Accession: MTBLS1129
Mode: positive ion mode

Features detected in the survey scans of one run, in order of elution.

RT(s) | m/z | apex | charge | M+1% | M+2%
75 | 279.910 | 3.1e3 | - | - | -
75 | 153.066 | 8.0e3 | - | - | -
75 | 290.086 | 7.9e3 | 1 | 13 | -
76 | 136.062 | 1.7e4 | - | - | -
77 | 282.910 | 2.8e3 | - | - | -
77 | 279.092 | 5.3e3 | - | - | -
77 | 241.156 | 2.4e3 | - | - | -
77 | 259.981 | 2.2e3 | - | - | -
78 | 348.070 | 1.7e4 | 1 | 12 | -
78 | 223.032 | 2.4e3 | 2 | 21 | -
79 | 182.985 | 3.2e3 | - | - | -
79 | 236.992 | 3.1e3 | - | - | -
79 | 159.065 | 2.8e3 | - | - | -
80 | 308.956 | 3.5e3 | - | - | -
80 | 255.000 | 4.7e3 | - | - | -
80 | 216.086 | 3.0e3 | - | - | -
80 | 259.974 | 2.3e3 | - | - | -
81 | 139.986 | 4.2e3 | - | - | -
82 | 258.133 | 2.2e3 | - | - | -
83 | 357.080 | 3.9e3 | - | - | -
83 | 218.977 | 2.7e3 | - | - | -
84 | 241.999 | 3.0e3 | - | - | -
84 | 257.979 | 1.5e4 | - | - | -
84 | 236.992 | 3.0e3 | - | - | -
84 | 216.089 | 2.6e3 | - | - | -
85 | 239.966 | 4.4e3 | 1 | 22 | -
85 | 272.936 | 4.4e3 | - | - | -
85 | 254.997 | 4.2e3 | - | - | -
85 | 274.965 | 4.7e3 | - | - | -
85 | 185.559 | 4.4e3 | - | - | -
86 | 255.000 | 4.5e3 | - | - | -
86 | 111.010 | 2.6e3 | - | - | -
86 | 282.903 | 2.9e3 | - | - | -
87 | 339.068 | 2.2e3 | - | - | -
88 | 279.092 | 5.0e3 | - | - | -
89 | 258.130 | 4.2e3 | - | - | -
89 | 306.081 | 6.6e3 | - | - | -
89 | 216.086 | 2.5e3 | - | - | -
89 | 322.055 | 2.4e3 | - | - | -
89 | 412.077 | 9.2e3 | 1 | 29 | -
89 | 337.063 | 2.7e3 | 1 | 25 | -
89 | 396.099 | 2.5e3 | 1 | 29 | -
89 | 574.164 | 2.4e3 | 1 | 24 | -
90 | 309.043 | 7.0e3 | 1 | 10 | -
90 | 119.035 | 5.9e3 | - | - | -
90 | 229.155 | 5.6e3 | - | - | -
90 | 269.089 | 5.3e3 | - | - | -
90 | 482.996 | 5.0e3 | 1 | 17 | -
90 | 237.989 | 4.2e3 | - | - | -
90 | 284.102 | 3.4e3 | - | - | -
90 | 154.021 | 3.4e3 | - | - | -
90 | 371.051 | 8.5e3 | 1 | 15 | -
90 | 429.067 | 7.5e3 | - | - | -
90 | 370.030 | 3.7e3 | - | - | -
90 | 388.042 | 3.0e3 | - | - | -
90 | 621.125 | 2.5e3 | - | - | -
90 | 638.108 | 2.4e3 | 1 | 25 | -
90 | 369.012 | 2.4e3 | - | - | -
90 | 308.046 | 9.8e3 | - | - | -
90 | 193.004 | 5.0e3 | - | - | -
90 | 205.022 | 2.8e3 | - | - | -
91 | 159.027 | 1.3e4 | - | - | -
91 | 141.001 | 1.6e4 | - | - | -
91 | 198.941 | 1.4e4 | - | - | -
91 | 77.039 | 1.3e4 | - | - | -
91 | 318.878 | 1.1e4 | - | - | -
91 | 188.920 | 9.4e3 | - | - | -
91 | 231.909 | 8.1e3 | - | - | -
91 | 88.024 | 8.1e3 | - | - | -
91 | 100.113 | 8.0e3 | - | - | -
91 | 220.875 | 7.2e3 | - | - | -
91 | 491.827 | 6.3e3 | - | - | -
91 | 368.847 | 5.1e3 | - | - | -
91 | 467.023 | 4.1e3 | - | - | -
91 | 228.934 | 3.1e3 | - | - | -
91 | 458.857 | 3.0e3 | - | - | -
91 | 427.999 | 2.9e3 | - | - | -
91 | 358.929 | 2.8e3 | - | - | -
91 | 165.981 | 2.5e3 | - | - | -
91 | 334.850 | 2.3e3 | - | - | -
91 | 132.903 | 2.2e3 | - | - | -
94 | 218.974 | 2.8e3 | - | - | -
95 | 218.151 | 9.6e3 | - | - | -
95 | 272.936 | 4.4e3 | - | - | -
96 | 357.074 | 3.6e3 | - | - | -
96 | 325.919 | 3.4e3 | - | - | -
96 | 271.920 | 2.4e3 | - | - | -
96 | 218.977 | 2.5e3 | - | - | -
97 | 282.903 | 3.1e3 | - | - | -
97 | 216.086 | 2.9e3 | - | - | -
98 | 254.997 | 4.4e3 | - | - | -
98 | 236.986 | 2.8e3 | - | - | -
99 | 325.921 | 2.9e3 | - | - | -
99 | 259.974 | 2.2e3 | - | - | -
99 | 308.956 | 3.7e3 | - | - | -
99 | 263.928 | 3.3e3 | - | - | -
99 | 247.167 | 2.6e3 | - | - | -
101 | 272.936 | 4.2e3 | - | - | -
101 | 236.989 | 3.2e3 | - | - | -
101 | 130.017 | 4.3e3 | - | - | -
101 | 190.004 | 2.8e3 | - | - | -
101 | 216.089 | 2.6e3 | - | - | -
102 | 189.053 | 2.5e3 | - | - | -
102 | 236.986 | 3.1e3 | - | - | -
102 | 218.974 | 2.5e3 | - | - | -
102 | 282.910 | 2.8e3 | - | - | -
102 | 271.920 | 2.5e3 | - | - | -
102 | 420.903 | 2.2e3 | - | - | -
103 | 290.944 | 1.5e4 | - | - | -
103 | 108.537 | 5.4e3 | - | - | -
103 | 204.045 | 4.5e3 | - | - | -
103 | 338.949 | 4.2e3 | - | - | -
103 | 291.964 | 4.0e3 | - | - | -
103 | 216.086 | 2.5e3 | - | - | -
103 | 307.907 | 2.2e3 | - | - | -
103 | 274.965 | 5.3e3 | - | - | -
103 | 259.977 | 2.5e3 | - | - | -
103 | 290.086 | 2.2e3 | - | - | -
103 | 349.981 | 2.1e3 | - | - | -
103 | 275.987 | 3.2e3 | - | - | -
103 | 220.166 | 2.5e3 | 1 | 17 | -
104 | 79.018 | 1.2e4 | - | - | -
104 | 254.997 | 5.2e3 | - | - | -
104 | 258.979 | 3.3e3 | - | - | -
104 | 188.058 | 2.9e3 | - | - | -
104 | 178.998 | 2.2e3 | - | - | -
104 | 118.123 | 1.1e4 | - | - | -
104 | 147.989 | 3.3e3 | - | - | -
105 | 220.023 | 1.4e4 | - | - | -
105 | 145.001 | 5.4e3 | - | - | -
105 | 173.000 | 3.6e3 | - | - | -
105 | 162.008 | 6.3e3 | - | - | -
105 | 325.918 | 3.2e3 | - | - | -
105 | 160.987 | 1.7e4 | - | - | -
105 | 257.979 | 1.5e4 | - | - | -
105 | 187.056 | 1.5e4 | - | - | -
105 | 322.971 | 2.2e3 | - | - | -
106 | 236.992 | 2.9e3 | - | - | -
106 | 282.903 | 2.7e3 | - | - | -
107 | 195.959 | 3.8e3 | - | - | -
107 | 250.080 | 3.6e3 | 1 | 14 | -
107 | 137.046 | 1.3e4 | - | - | -
107 | 293.074 | 7.7e3 | 1 | 11 | -
107 | 259.974 | 2.3e3 | - | - | -
108 | 241.999 | 2.8e3 | - | - | -
108 | 920.273 | 5.7e3 | 2 | 72 | -
108 | 271.916 | 3.1e3 | - | - | -
108 | 258.133 | 2.6e3 | - | - | -
109 | 357.074 | 3.2e3 | - | - | -
109 | 362.088 | 2.5e3 | - | - | -
109 | 350.659 | 2.3e3 | 2 | 39 | -
109 | 282.907 | 2.8e3 | - | - | -
110 | 255.000 | 3.9e3 | - | - | -
110 | 216.086 | 2.5e3 | - | - | -
110 | 257.975 | 1.3e4 | - | - | -
110 | 241.999 | 2.7e3 | - | - | -
110 | 246.206 | 5.0e3 | - | - | -
110 | 200.996 | 2.9e3 | - | - | -
110 | 173.001 | 2.2e3 | - | - | -
111 | 192.065 | 4.5e3 | - | - | -
111 | 209.091 | 3.0e3 | - | - | -
111 | 262.163 | 2.9e3 | - | - | -
111 | 603.259 | 2.1e3 | - | - | -
111 | 167.012 | 1.0e4 | - | - | -
112 | 254.997 | 3.7e3 | - | - | -
112 | 218.974 | 2.7e3 | - | - | -
112 | 346.033 | 9.9e3 | - | - | -
112 | 355.038 | 8.2e3 | 2 | 23 | -
112 | 327.060 | 8.1e3 | 2 | 23 | -
112 | 542.067 | 7.5e3 | 1 | 17 | -
112 | 630.082 | 6.4e3 | 1 | 20 | -
112 | 653.111 | 5.1e3 | - | - | -
112 | 258.130 | 3.5e3 | - | - | -
112 | 388.010 | 3.1e3 | 2 | 28 | -
112 | 668.032 | 3.0e3 | - | - | -
112 | 338.049 | 2.6e3 | - | - | -
112 | 278.071 | 2.5e3 | - | - | -
112 | 334.518 | 2.5e3 | - | - | -
112 | 397.013 | 2.3e3 | - | - | -
113 | 136.062 | 9.9e3 | - | - | -
113 | 112.050 | 5.0e3 | - | - | -
113 | 268.103 | 3.7e3 | - | - | -
113 | 258.133 | 3.3e3 | - | - | -
113 | 478.109 | 2.4e3 | - | - | -
113 | 173.930 | 2.2e3 | - | - | -
113 | 152.056 | 8.2e3 | - | - | -
113 | 236.992 | 4.5e3 | - | - | -
113 | 354.029 | 4.4e3 | - | - | -
113 | 292.202 | 9.2e3 | 1 | 18 | -
113 | 307.064 | 9.1e3 | - | - | -
113 | 669.106 | 3.8e3 | 1 | 24 | -
113 | 550.116 | 2.6e3 | 1 | 22 | -
113 | 369.035 | 2.5e3 | - | - | -
113 | 314.184 | 2.4e3 | - | - | -
114 | 360.967 | 9.9e3 | 1 | 11 | -
114 | 698.728 | 9.6e3 | 1 | 11 | -
114 | 347.380 | 9.3e3 | 2 | 21 | -
114 | 479.580 | 5.3e3 | 2 | 43 | -
114 | 713.883 | 4.4e3 | 1 | 19 | -
114 | 124.086 | 3.2e3 | - | - | -
114 | 498.554 | 3.1e3 | 2 | 44 | -
114 | 365.389 | 2.2e3 | - | - | -
114 | 682.754 | 2.2e3 | 1 | 27 | -
114 | 454.184 | 2.2e3 | - | - | -
114 | 356.384 | 1.2e4 | - | - | -
114 | 658.741 | 1.1e4 | - | - | -
114 | 674.713 | 4.7e3 | - | - | -
114 | 252.110 | 3.1e3 | - | - | -
114 | 367.891 | 2.9e3 | - | - | -
114 | 398.359 | 2.7e3 | - | - | -
114 | 348.398 | 2.3e3 | - | - | -
114 | 652.731 | 6.1e3 | 1 | 9 | 16
114 | 779.854 | 1.4e4 | 1 | 16 | -
114 | 654.095 | 4.0e3 | 1 | 22 | -
114 | 310.175 | 3.6e3 | 1 | 21 | -
114 | 210.050 | 2.7e3 | - | - | -
115 | 149.059 | 1.7e4 | 1 | 9 | -
115 | 369.113 | 1.3e4 | 1 | 17 | -
115 | 333.991 | 1.2e4 | - | - | -
115 | 267.029 | 1.2e4 | - | - | -
115 | 263.071 | 8.1e3 | 1 | 14 | -
115 | 91.054 | 7.7e3 | - | - | -
115 | 204.034 | 6.9e3 | - | - | -
115 | 119.072 | 6.5e3 | - | - | -
115 | 302.002 | 6.2e3 | - | - | -
115 | 234.059 | 6.0e3 | - | - | -
115 | 188.067 | 5.5e3 | - | - | -
115 | 251.045 | 4.3e3 | - | - | -
115 | 453.064 | 4.2e3 | - | - | -
115 | 93.070 | 4.1e3 | - | - | -
115 | 352.003 | 4.0e3 | - | - | -
115 | 272.021 | 3.9e3 | - | - | -
115 | 77.039 | 3.8e3 | - | - | -
115 | 245.061 | 3.6e3 | - | - | -
115 | 391.094 | 3.4e3 | - | - | -
115 | 393.027 | 2.8e3 | - | - | -
115 | 339.068 | 2.7e3 | 1 | 17 | -
115 | 572.137 | 2.6e3 | - | - | -
115 | 266.013 | 2.4e3 | - | - | -
115 | 102.046 | 8.1e3 | - | - | -
115 | 246.206 | 3.5e3 | - | - | -
115 | 377.051 | 2.6e3 | - | - | -
115 | 117.058 | 2.5e3 | - | - | -
115 | 992.294 | 2.8e3 | - | - | -
115 | 281.075 | 2.5e3 | - | - | -
115 | 439.597 | 2.2e3 | - | - | -
116 | 290.087 | 2.6e3 | - | - | -
116 | 306.053 | 4.8e3 | 2 | 25 | -
116 | 573.141 | 3.1e3 | - | - | -
116 | 462.104 | 3.0e3 | - | - | -
116 | 617.209 | 2.4e3 | - | - | -
117 | 336.071 | 1.5e4 | - | - | -
117 | 440.091 | 2.5e3 | 2 | 36 | -
117 | 385.716 | 2.2e3 | 2 | 39 | -
117 | 401.212 | 3.0e3 | 1 | 20 | -
118 | 258.133 | 3.2e3 | - | - | -
118 | 218.977 | 2.7e3 | - | - | -
118 | 344.872 | 2.5e3 | - | - | -
118 | 240.102 | 1.0e4 | 1 | 18 | -
118 | 262.083 | 5.7e3 | - | - | -
118 | 241.999 | 2.3e3 | - | - | -
118 | 254.997 | 2.6e3 | - | - | -
118 | 423.059 | 2.4e3 | 1 | 25 | -
119 | 263.596 | 1.4e4 | 2 | 30 | -
119 | 574.128 | 3.7e3 | - | - | -
119 | 526.183 | 3.0e3 | 1 | 22 | -
119 | 310.129 | 6.9e3 | 1 | 17 | -
119 | 305.086 | 5.7e3 | - | - | -
119 | 328.139 | 2.6e3 | - | - | -
120 | 534.216 | 5.2e3 | 2 | 47 | -
120 | 218.974 | 2.9e3 | - | - | -
120 | 545.204 | 2.1e3 | - | - | -
120 | 328.697 | 2.1e3 | - | - | -
120 | 282.903 | 3.1e3 | - | - | -
121 | 195.960 | 3.2e3 | - | - | -
121 | 318.879 | 1.1e4 | - | - | -
121 | 77.039 | 6.8e3 | - | - | -
121 | 350.833 | 6.6e3 | - | - | -
121 | 100.112 | 5.8e3 | - | - | -
121 | 368.845 | 5.1e3 | - | - | -
121 | 282.139 | 3.9e3 | - | - | -
121 | 458.860 | 3.6e3 | - | - | -
121 | 101.950 | 3.6e3 | - | - | -
121 | 361.868 | 3.0e3 | - | - | -
121 | 229.144 | 2.6e3 | - | - | -
121 | 464.809 | 2.6e3 | - | - | -
121 | 122.097 | 2.4e3 | - | - | -
121 | 185.022 | 1.6e4 | - | - | -
121 | 364.873 | 2.4e3 | 3 | 68 | -
122 | 216.086 | 2.6e3 | - | - | -
122 | 326.147 | 7.0e3 | 1 | 15 | -
122 | 381.723 | 2.2e3 | 2 | 50 | -
123 | 146.029 | 2.4e3 | - | - | -
123 | 307.906 | 2.2e3 | - | - | -
123 | 255.598 | 3.3e3 | - | - | -
123 | 230.889 | 3.3e3 | - | - | -
123 | 218.974 | 2.7e3 | - | - | -
123 | 255.003 | 2.7e3 | - | - | -
124 | 472.241 | 1.4e4 | - | - | -
124 | 137.046 | 3.8e3 | - | - | -
124 | 473.237 | 2.7e3 | - | - | -
124 | 272.936 | 6.9e3 | - | - | -
124 | 274.968 | 4.7e3 | - | - | -
124 | 311.125 | 2.1e3 | - | - | -
125 | 272.933 | 7.1e3 | - | - | -
125 | 258.979 | 2.8e3 | - | - | -
125 | 255.000 | 2.8e3 | - | - | -
125 | 386.555 | 2.3e3 | 3 | 78 | -
126 | 290.163 | 6.7e3 | - | - | -
126 | 236.992 | 3.5e3 | - | - | -
126 | 173.929 | 2.7e3 | - | - | -
126 | 302.196 | 2.3e3 | - | - | -
127 | 231.907 | 4.7e3 | - | - | -
127 | 201.131 | 2.6e3 | - | - | -
127 | 383.024 | 2.5e3 | - | - | -
127 | 317.101 | 2.4e3 | - | - | -
127 | 220.117 | 1.7e4 | - | - | -
127 | 195.123 | 4.8e3 | - | - | -
127 | 242.100 | 4.6e3 | - | - | -
127 | 233.077 | 3.8e3 | - | - | -
127 | 412.119 | 2.6e3 | - | - | -
127 | 299.090 | 2.2e3 | - | - | -
128 | 231.141 | 1.3e4 | 1 | 8 | -
128 | 152.070 | 4.4e3 | - | - | -
128 | 260.925 | 2.5e3 | - | - | -
128 | 334.112 | 2.3e3 | - | - | -
129 | 252.071 | 1.2e4 | - | - | -
129 | 290.159 | 8.3e3 | 1 | 13 | -
129 | 236.073 | 5.9e3 | - | - | -
129 | 424.195 | 7.8e3 | 2 | 40 | -
130 | 186.036 | 3.2e3 | - | - | -
130 | 239.969 | 8.4e3 | - | - | -
130 | 426.136 | 2.3e3 | - | - | -
131 | 431.533 | 7.5e3 | 3 | 64 | -
131 | 231.907 | 5.2e3 | - | - | -
131 | 274.968 | 4.7e3 | - | - | -
131 | 272.933 | 8.2e3 | - | - | -
131 | 326.169 | 2.9e3 | - | - | -
132 | 257.979 | 1.4e4 | - | - | -
132 | 202.014 | 8.1e3 | - | - | -
132 | 231.910 | 5.3e3 | - | - | -
132 | 207.110 | 9.4e3 | - | - | -
132 | 368.206 | 2.4e3 | 2 | 44 | -
132 | 169.978 | 2.3e3 | - | - | -
132 | 201.044 | 5.2e3 | - | - | -
132 | 255.003 | 2.4e3 | - | - | -
132 | 98.536 | 2.2e3 | - | - | -
132 | 259.974 | 2.1e3 | - | - | -
133 | 118.123 | 7.7e3 | - | - | -
133 | 130.018 | 3.2e3 | - | - | -
134 | 297.168 | 6.5e3 | 2 | 34 | -
134 | 275.111 | 2.5e3 | - | - | -
134 | 228.100 | 2.4e3 | - | - | -
134 | 365.211 | 7.3e3 | 2 | 37 | -
134 | 472.758 | 3.7e3 | 2 | 54 | -
135 | 272.936 | 8.2e3 | - | - | -
135 | 274.965 | 5.1e3 | - | - | -
135 | 243.184 | 4.8e3 | - | - | -
135 | 200.997 | 2.3e3 | - | - | -
135 | 485.356 | 9.0e3 | 1 | 25 | -
135 | 218.151 | 7.6e3 | 1 | 13 | -
135 | 130.015 | 3.2e3 | - | - | -
135 | 271.916 | 4.0e3 | - | - | -
135 | 420.260 | 3.5e3 | - | - | -
135 | 255.010 | 2.2e3 | - | - | -
136 | 391.227 | 6.5e3 | 3 | 55 | -
136 | 231.910 | 5.6e3 | - | - | -
136 | 236.992 | 3.2e3 | - | - | -
136 | 241.999 | 3.1e3 | - | - | -
136 | 213.112 | 2.6e3 | - | - | -
136 | 270.191 | 2.6e3 | - | - | -
136 | 515.739 | 2.3e3 | 2 | 59 | -
137 | 296.134 | 3.6e3 | - | - | -
137 | 263.928 | 2.9e3 | - | - | -
137 | 213.116 | 2.3e3 | - | - | -
137 | 139.018 | 1.6e4 | - | - | -
137 | 216.086 | 2.3e3 | - | - | -
138 | 529.289 | 2.9e3 | 3 | 86 | -
138 | 239.149 | 8.6e3 | 1 | 15 | -
138 | 262.136 | 6.8e3 | - | - | -
138 | 218.974 | 3.0e3 | - | - | -
138 | 201.109 | 5.8e3 | - | - | -
138 | 136.062 | 1.3e4 | 1 | 6 | -
138 | 360.019 | 9.6e3 | 1 | 14 | 47
138 | 353.218 | 4.0e3 | - | - | -
138 | 277.107 | 2.5e3 | - | - | -
139 | 231.910 | 5.6e3 | - | - | -
139 | 320.079 | 4.0e3 | - | - | -
139 | 477.255 | 3.1e3 | 3 | 83 | -
139 | 571.059 | 2.5e3 | 2 | 37 | -
139 | 544.055 | 2.4e3 | - | - | -
139 | 260.925 | 2.3e3 | - | - | -
139 | 551.563 | 2.8e3 | 2 | 36 | -
139 | 551.309 | 2.8e3 | 2 | 87 | -
140 | 423.258 | 7.7e3 | 2 | 38 | -
140 | 346.223 | 1.4e4 | 1 | 18 | -
140 | 447.990 | 3.0e3 | - | - | -
140 | 434.569 | 2.7e3 | 3 | 74 | -
140 | 448.240 | 2.6e3 | - | - | -
140 | 596.983 | 2.2e3 | 3 | 89 | -
